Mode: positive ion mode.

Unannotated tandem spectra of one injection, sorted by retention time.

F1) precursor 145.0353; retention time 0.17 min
122.0193 = 27; 121.9663 = 13; 120.9809 = 13; 102.9703 = 25; 99.0441 = 3; 97.0077 = 3; 85.9632 = 2; 84.9599 = 100; 56.9653 = 3

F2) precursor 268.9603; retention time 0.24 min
233.0899 = 2; 229.9814 = 2; 222.9795 = 7; 221.9838 = 7; 210.0888 = 2; 201.9339 = 100; 199.9911 = 11; 185.9596 = 15; 179.1181 = 7; 168.1468 = 3; 156.0771 = 8; 137.0457 = 14; 134.0190 = 11; 130.0871 = 2; 123.0750 = 6; 122.0714 = 9; 116.8913 = 2; 114.8931 = 3; 114.0664 = 3; 110.0714 = 7; 104.1071 = 2; 96.9219 = 20; 86.0964 = 2; 84.0810 = 15; 80.9483 = 5

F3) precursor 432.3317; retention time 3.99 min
432.3323 = 13; 120.0657 = 3; 118.0863 = 100

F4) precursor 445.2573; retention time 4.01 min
445.2575 = 100; 436.6619 = 6; 371.1025 = 5; 209.2430 = 4; 158.0364 = 5; 150.0584 = 11; 140.1433 = 7; 133.9186 = 5; 133.1010 = 5; 133.0318 = 10; 125.9399 = 4; 107.0859 = 5; 104.0531 = 6; 95.0857 = 5; 93.0700 = 5; 90.9587 = 5; 84.0810 = 5; 81.0701 = 6; 72.0808 = 9; 69.0702 = 4; 67.0546 = 5; 66.0892 = 4

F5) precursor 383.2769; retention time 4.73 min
383.2787 = 100; 365.3189 = 7; 348.2894 = 7; 343.1018 = 3; 232.1184 = 5; 161.1335 = 4; 133.1010 = 5; 105.0701 = 5; 100.8535 = 3; 98.1206 = 3; 95.0856 = 5; 93.0700 = 3; 85.0288 = 6; 82.1039 = 3; 81.0700 = 4; 72.0811 = 7; 69.0534 = 3; 66.0401 = 3; 64.9125 = 2

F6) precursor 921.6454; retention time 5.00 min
514.3597 = 14; 513.3553 = 100; 432.2834 = 6; 431.2771 = 39

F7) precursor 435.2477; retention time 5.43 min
435.2486 = 100; 288.9198 = 3; 240.7844 = 3; 220.9351 = 4; 215.0233 = 3; 141.1061 = 2; 105.0700 = 3; 95.0858 = 2; 90.9768 = 6

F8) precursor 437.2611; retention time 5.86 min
437.2640 = 100; 219.0069 = 4; 211.8898 = 4; 119.0859 = 5; 70.0656 = 4

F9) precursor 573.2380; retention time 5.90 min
505.2524 = 14; 438.2688 = 14; 437.2642 = 100; 384.7285 = 9; 369.7506 = 7; 335.2604 = 7; 149.1767 = 6; 142.1199 = 7; 140.0680 = 15; 54.9822 = 5

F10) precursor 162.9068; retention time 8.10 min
76.9596 = 100; 60.9578 = 79; 54.9262 = 70
